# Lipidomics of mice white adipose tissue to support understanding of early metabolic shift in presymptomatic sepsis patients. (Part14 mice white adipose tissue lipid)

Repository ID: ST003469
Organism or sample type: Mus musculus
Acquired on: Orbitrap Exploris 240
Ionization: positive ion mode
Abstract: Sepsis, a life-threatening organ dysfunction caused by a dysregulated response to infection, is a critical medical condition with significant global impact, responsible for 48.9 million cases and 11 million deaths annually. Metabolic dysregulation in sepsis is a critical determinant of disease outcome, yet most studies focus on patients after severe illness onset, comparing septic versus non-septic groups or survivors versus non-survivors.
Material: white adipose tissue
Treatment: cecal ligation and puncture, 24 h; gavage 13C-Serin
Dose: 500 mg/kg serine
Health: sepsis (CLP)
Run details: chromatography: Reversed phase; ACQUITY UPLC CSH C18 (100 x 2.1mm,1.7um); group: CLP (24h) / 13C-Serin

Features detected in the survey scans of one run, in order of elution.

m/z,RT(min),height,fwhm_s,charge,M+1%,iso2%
872.770,14.81,1.7e6,5,1,64,-
821.663,14.81,9.3e5,5,1,47,-
816.708,14.83,3.5e6,9,1,59,-
718.634,14.83,2.3e6,11,1,54,-
638.646,14.83,1.2e6,5,1,58,-
1207.294,14.83,1.1e6,5,1,105,-
694.671,14.83,9.5e5,7,1,57,-
680.653,14.83,8.3e5,6,1,44,-
709.574,14.84,3.8e6,7,1,53,-
830.664,14.84,2.7e6,4,1,57,20
780.655,14.84,1.9e6,4,1,62,21
529.498,14.84,1.2e6,3,1,47,-
546.525,14.84,1.2e6,5,1,37,-
1304.423,14.84,1.1e6,4,1,99,93
824.675,14.84,1.0e6,5,1,52,-
1322.325,14.84,8.2e5,6,-,-,-
1318.455,14.85,6.6e6,3,1,115,-
716.619,14.85,5.9e6,4,1,50,-
760.681,14.85,2.4e6,7,1,50,-
1324.323,14.85,1.3e6,5,1,73,52
668.655,14.85,1.1e6,8,1,51,-
676.661,14.85,9.7e5,4,1,49,-
842.724,14.86,6.5e6,4,1,60,-
425.399,14.86,2.0e6,4,1,27,-
725.549,14.86,1.1e6,7,-,-,-
1459.234,14.86,9.8e5,11,1,120,100
463.415,14.86,9.3e5,3,1,35,-
747.666,14.86,7.9e5,13,-,-,-
722.666,14.87,3.2e6,5,1,42,14
701.549,14.87,1.7e6,5,1,59,26
491.446,14.87,9.5e5,4,-,-,-
1279.334,14.87,7.3e5,3,1,98,73
709.650,14.88,2.0e6,8,-,-,-
981.279,14.88,1.9e6,3,1,81,49
980.279,14.88,1.8e6,4,-,-,-
684.614,14.88,9.5e5,9,1,55,-
672.627,14.89,4.4e6,3,1,52,12
632.634,14.89,3.3e6,4,1,49,16
723.734,14.89,2.8e6,4,1,56,18
792.706,14.89,2.2e6,13,1,52,-
827.695,14.89,1.4e6,11,-,-,-
760.719,14.89,8.4e5,4,1,49,-
833.806,14.89,7.1e5,5,1,65,-
936.742,14.90,1.6e6,5,1,63,23
831.649,14.90,7.2e5,3,-,-,-
734.665,14.91,4.5e6,7,1,48,-
748.682,14.91,4.5e6,7,1,56,-
663.454,14.92,3.5e6,4,1,51,-
760.644,14.92,3.2e6,3,1,48,-
695.600,14.92,1.1e6,2,-,-,-
830.703,14.92,1.1e6,3,-,-,-
660.559,14.92,8.9e5,3,-,-,-
681.484,14.92,8.4e5,5,-,-,-
1442.402,14.92,7.4e5,6,1,128,-
721.578,14.94,6.6e6,9,1,50,17
727.564,14.94,4.4e6,6,1,50,20
451.415,14.94,2.5e6,5,1,31,-
489.430,14.94,1.8e6,5,1,39,-
1309.218,14.94,1.8e6,5,1,96,79
1308.216,14.94,1.3e6,5,-,-,-
654.604,14.94,9.2e5,11,1,44,-
477.394,14.94,9.0e5,5,1,34,-
962.758,14.94,8.7e5,7,1,82,28
1400.180,14.94,7.3e5,3,1,99,-
742.635,14.96,5.6e6,5,1,54,-
747.590,14.96,2.1e6,4,1,51,-
813.658,14.97,3.9e6,4,-,-,-
741.600,14.97,2.3e6,8,-,-,-
767.616,14.97,1.9e6,6,1,37,-
757.576,14.97,7.5e5,8,1,49,27
762.660,14.98,5.5e6,5,1,53,-
806.667,14.98,2.9e6,7,1,58,-
826.692,14.98,2.4e6,11,-,-,-
1219.366,14.98,1.7e6,3,1,121,79
735.590,14.98,1.5e6,7,1,44,-
1218.366,14.98,1.4e6,3,-,-,-
573.524,14.98,1.3e6,4,1,40,-
988.773,14.98,9.4e5,6,1,68,22
836.689,14.98,9.3e5,4,1,63,26
819.725,14.98,8.2e5,9,-,-,-
814.693,14.99,5.6e6,4,-,-,-
730.635,14.99,3.4e6,9,1,51,-
842.723,14.99,3.3e6,4,1,55,-
791.617,14.99,2.5e6,4,1,50,-
870.754,14.99,1.5e6,5,1,61,-
819.649,14.99,1.3e6,5,-,-,-
807.593,14.99,8.4e5,4,1,54,-
850.690,14.99,8.0e5,5,1,52,-
737.605,15.00,2.8e6,7,1,47,14
666.603,15.00,2.3e6,7,1,50,-
788.714,15.00,1.7e6,5,1,57,-
671.559,15.00,1.5e6,7,1,39,-
756.651,15.00,1.1e6,12,-,-,-
757.653,15.00,9.3e5,14,-,-,-
753.579,15.00,7.2e5,7,-,-,-
1014.789,15.02,1.5e6,5,1,69,26
620.707,15.03,8.4e5,4,1,48,-
668.619,15.04,1.5e6,10,-,-,-
876.707,15.04,1.3e6,5,1,70,-
1083.384,15.04,1.2e6,3,1,81,59
1082.383,15.04,1.1e6,3,-,-,-
775.700,15.04,8.1e5,26,-,-,-
652.660,15.05,3.7e6,4,1,51,11
674.643,15.05,9.5e5,4,1,47,-
816.707,15.06,6.5e6,5,1,54,-
768.651,15.06,2.4e6,9,1,64,-
1393.475,15.07,3.3e6,4,1,96,77
815.701,15.07,3.1e6,4,-,-,-
1392.474,15.07,2.3e6,4,-,-,-
820.654,15.07,8.5e5,4,-,-,-
840.686,15.08,6.2e6,4,1,64,14
720.650,15.08,5.3e6,11,1,53,-
833.584,15.08,3.5e6,4,1,58,18
832.681,15.08,2.6e6,5,1,60,-
928.738,15.08,1.0e6,3,1,70,-
837.636,15.08,1.0e6,5,1,41,-
669.622,15.08,7.3e5,9,-,-,-
694.635,15.09,4.0e6,9,1,45,14
874.727,15.09,1.7e6,5,1,69,-
750.697,15.09,1.6e6,9,1,56,15
694.671,15.11,8.5e5,4,1,44,-
724.681,15.11,7.3e5,11,-,-,-
748.644,15.12,1.2e6,4,1,47,-
673.575,15.12,9.2e5,11,-,-,-
664.660,15.13,7.4e5,4,1,45,-
725.606,15.14,2.7e6,9,1,53,15
776.713,15.14,2.3e6,10,1,59,-
741.580,15.14,8.4e5,9,1,54,-
782.667,15.15,6.3e6,4,1,54,20
787.621,15.15,3.2e6,4,1,60,21
803.595,15.15,1.4e6,4,1,53,22
824.713,15.15,1.3e6,4,1,50,-
838.729,15.15,9.8e5,4,1,75,-
834.697,15.16,2.7e6,5,1,59,-
839.654,15.16,1.2e6,4,1,60,20
1054.297,15.16,1.2e6,3,1,98,99
890.760,15.16,9.2e5,5,1,65,20
792.708,15.19,6.5e6,4,1,61,18
778.690,15.19,5.5e6,4,1,53,15
771.590,15.19,4.9e6,4,1,55,22
774.695,15.19,2.5e6,24,-,-,-
711.590,15.20,3.4e6,4,1,51,-
781.632,15.20,2.2e6,4,1,36,-
746.665,15.20,1.7e6,10,-,-,-
727.564,15.20,1.1e6,4,1,50,-
751.622,15.20,7.7e5,9,-,-,-
776.675,15.21,6.5e6,4,1,58,-
802.690,15.21,2.6e6,9,1,56,-
832.739,15.21,2.5e6,5,1,57,30
818.723,15.21,1.3e6,6,1,65,-
858.754,15.21,1.0e6,9,1,60,25
1054.820,15.21,9.8e5,5,1,66,26
797.607,15.21,8.9e5,5,1,52,-
1292.385,15.21,7.3e5,3,1,113,-
1467.006,15.22,2.3e6,4,1,83,44
794.666,15.22,1.4e6,7,1,65,-
799.621,15.22,8.0e5,7,1,43,-
813.637,15.24,5.4e6,5,1,56,-
850.729,15.24,2.0e6,5,1,68,-
836.712,15.24,1.9e6,5,1,56,-
864.745,15.24,1.7e6,5,1,67,-
829.611,15.25,2.6e6,5,1,55,26
737.606,15.26,2.4e6,9,-,-,-
828.707,15.28,4.8e6,4,1,60,24
744.652,15.28,2.9e6,10,1,54,-
733.654,15.28,2.4e6,10,-,-,-
884.771,15.28,1.7e6,5,1,62,20
1466.493,15.28,1.7e6,3,1,120,-
833.664,15.28,1.6e6,4,1,52,-
788.714,15.28,1.4e6,13,1,53,-
749.606,15.28,1.3e6,5,1,51,-
870.755,15.28,1.1e6,5,1,67,-
856.735,15.28,1.1e6,9,-,-,-
849.638,15.28,9.2e5,4,1,61,29
753.581,15.28,9.0e5,9,1,55,-
807.649,15.28,8.9e5,7,-,-,-
852.703,15.29,1.5e6,5,1,64,-
800.714,15.29,9.8e5,10,1,67,-
908.770,15.29,7.0e5,4,1,65,-
758.667,15.30,3.4e6,20,1,54,-
763.622,15.30,1.3e6,7,1,49,-
1156.402,15.30,8.2e5,3,1,107,103
736.679,15.31,5.8e6,5,1,47,-
750.698,15.31,5.0e6,4,1,56,14
729.580,15.31,3.7e6,4,1,45,17
453.430,15.31,1.5e6,4,1,31,-
964.773,15.31,1.5e6,5,1,70,23
491.446,15.31,9.9e5,4,1,34,-
712.645,15.31,7.7e5,5,1,64,22
764.676,15.32,3.0e6,8,1,51,14
810.694,15.32,2.8e6,12,1,56,-
820.738,15.32,1.6e6,7,1,61,18
815.650,15.32,1.2e6,12,1,59,17
769.632,15.32,1.2e6,8,-,-,-
866.761,15.32,1.0e6,7,1,56,20
678.676,15.33,9.3e5,4,1,47,17
668.619,15.33,7.4e5,4,1,50,-
854.722,15.34,4.8e6,4,1,62,-
910.786,15.34,1.7e6,5,1,68,24
859.679,15.34,1.5e6,5,1,57,20
